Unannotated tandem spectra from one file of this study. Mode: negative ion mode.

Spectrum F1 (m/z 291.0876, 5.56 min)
291.0876 100

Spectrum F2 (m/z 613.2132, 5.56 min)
613.2144 100

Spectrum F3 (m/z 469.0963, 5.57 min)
449.1454 100
450.1486 26
451.1533 5

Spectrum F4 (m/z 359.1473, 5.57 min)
359.1456 100

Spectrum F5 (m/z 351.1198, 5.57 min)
351.1198 100

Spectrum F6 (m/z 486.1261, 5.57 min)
486.1263 100

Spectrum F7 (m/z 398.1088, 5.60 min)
398.1094 100

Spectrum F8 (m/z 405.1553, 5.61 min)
405.1562 100

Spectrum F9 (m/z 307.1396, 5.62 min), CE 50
89.0242 16
145.0870 72
307.1395 100

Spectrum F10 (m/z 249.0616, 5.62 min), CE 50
249.0652 100

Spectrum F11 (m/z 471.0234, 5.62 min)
371.0983 100
372.1012 16

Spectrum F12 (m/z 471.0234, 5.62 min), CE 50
71.0191 2
99.9270 2
100.9340 5
101.9346 3
116.9289 55
117.9297 9
126.9501 5
142.9437 6
154.9452 6
198.9368 2
199.9776 2
248.0062 2
256.9387 5
258.9689 3
273.9440 3
278.9967 3
320.9898 5
409.0215 9
410.0320 4
425.0150 3
453.0119 11
453.0249 3
454.0216 3
471.0241 100

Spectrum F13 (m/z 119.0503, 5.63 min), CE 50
117.0324 19
119.0517 100

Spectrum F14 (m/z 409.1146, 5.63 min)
393.1555 100
394.1591 25
395.1587 6

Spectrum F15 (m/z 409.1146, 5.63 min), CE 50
150.0304 18
150.0344 57
165.0556 100

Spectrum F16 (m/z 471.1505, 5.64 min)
470.1466 5
471.1487 100

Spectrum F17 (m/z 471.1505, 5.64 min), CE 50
113.0246 3
471.1500 100

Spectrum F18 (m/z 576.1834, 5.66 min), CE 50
72.9923 10
116.0496 5
138.0543 9
158.0801 4
172.0978 5
201.0659 6
203.0835 23
235.0463 12
340.1321 14
341.1284 6
374.1108 16
532.1905 4
576.1862 100

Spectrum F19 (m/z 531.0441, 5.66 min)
433.1359 100

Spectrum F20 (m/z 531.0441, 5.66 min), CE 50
100.9324 10
112.9324 2
116.9285 53
117.9283 12
140.9278 2
142.9428 2
184.9176 6
212.9852 3
427.0355 7
445.0445 12
446.0482 5
469.0431 8
470.0471 5
471.0429 2
487.0532 16
488.0611 5
495.0304 5
513.0335 3
531.0431 100

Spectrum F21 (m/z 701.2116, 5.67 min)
293.0669 100
294.0704 16
675.1207 4

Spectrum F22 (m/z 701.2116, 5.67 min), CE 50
207.0657 6
209.0830 12
223.0424 45
224.0466 6
241.0536 15
293.0674 52
294.0710 7
329.0704 14
403.1073 13
491.1225 100
492.1266 32
493.1194 6
493.1333 4
701.2124 53

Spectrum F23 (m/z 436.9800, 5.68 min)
315.0481 100

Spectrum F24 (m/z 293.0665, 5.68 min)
293.0669 100

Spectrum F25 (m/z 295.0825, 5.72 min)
295.0822 100

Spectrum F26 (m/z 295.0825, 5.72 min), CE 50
280.0578 100
295.0827 52

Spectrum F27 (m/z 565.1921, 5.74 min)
564.1899 1
565.1911 100

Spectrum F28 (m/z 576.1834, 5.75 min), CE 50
72.9930 4
138.0549 2
203.0824 41
340.1304 38
341.1330 6
576.1839 100

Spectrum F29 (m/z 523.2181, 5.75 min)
523.2177 100

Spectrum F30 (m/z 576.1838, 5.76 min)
179.0555 23
267.0871 41
268.0899 6
293.0662 100
294.0699 16
315.0472 5
322.1284 6
337.0470 4
337.0565 9
359.1504 4
371.0974 20
413.1444 13
415.1608 13
474.0709 5
521.2014 10
535.1792 10
565.1932 22
566.1969 8
576.1844 15

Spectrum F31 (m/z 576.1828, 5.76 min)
179.0561 38
252.0642 16
267.0876 100
267.0959 50
268.0907 15
287.0925 11
293.0675 60
322.1296 9
329.1376 13
335.1711 8
349.1202 10
359.1508 8
361.1647 8
371.0981 43
372.1003 11
373.1135 8
415.1598 28
449.2033 10
474.0713 16
493.2428 8
505.1722 9
509.2391 8
521.2032 16
531.0463 9
535.1818 27
565.1922 53
566.1970 17
576.1832 77

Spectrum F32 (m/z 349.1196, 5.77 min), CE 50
306.1146 13
349.1187 100

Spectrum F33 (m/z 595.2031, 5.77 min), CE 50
433.1497 32
595.2015 100

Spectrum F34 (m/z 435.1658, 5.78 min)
435.1654 100

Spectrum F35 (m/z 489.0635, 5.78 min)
423.0931 100
424.0966 22

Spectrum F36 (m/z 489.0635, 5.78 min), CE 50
327.0860 10
357.0958 15
401.0848 100
445.0739 86
446.0790 7
489.0597 8

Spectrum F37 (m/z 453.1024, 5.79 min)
437.1456 100
438.1499 25
439.1544 6

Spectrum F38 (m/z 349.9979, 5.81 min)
349.9976 100

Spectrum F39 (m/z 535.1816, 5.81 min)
535.1824 100

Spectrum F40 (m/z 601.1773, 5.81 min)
601.1773 100

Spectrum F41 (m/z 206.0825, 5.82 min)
206.0826 100

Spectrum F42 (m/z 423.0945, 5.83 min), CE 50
187.0749 33
202.1009 68
261.1130 29
379.1020 100
423.0916 32

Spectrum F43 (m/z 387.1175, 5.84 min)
385.1147 45
387.1191 100

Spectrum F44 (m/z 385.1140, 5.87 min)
385.1143 100

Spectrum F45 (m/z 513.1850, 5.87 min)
513.1880 100

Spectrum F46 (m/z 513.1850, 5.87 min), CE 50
351.1348 100
352.1363 14
363.1176 12
513.1877 66

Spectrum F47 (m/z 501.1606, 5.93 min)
501.1612 100

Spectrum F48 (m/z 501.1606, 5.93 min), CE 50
113.0245 4
501.1614 100

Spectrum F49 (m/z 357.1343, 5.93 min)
357.1342 100

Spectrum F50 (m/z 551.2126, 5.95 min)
551.2121 100

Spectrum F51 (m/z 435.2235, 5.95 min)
435.2242 100
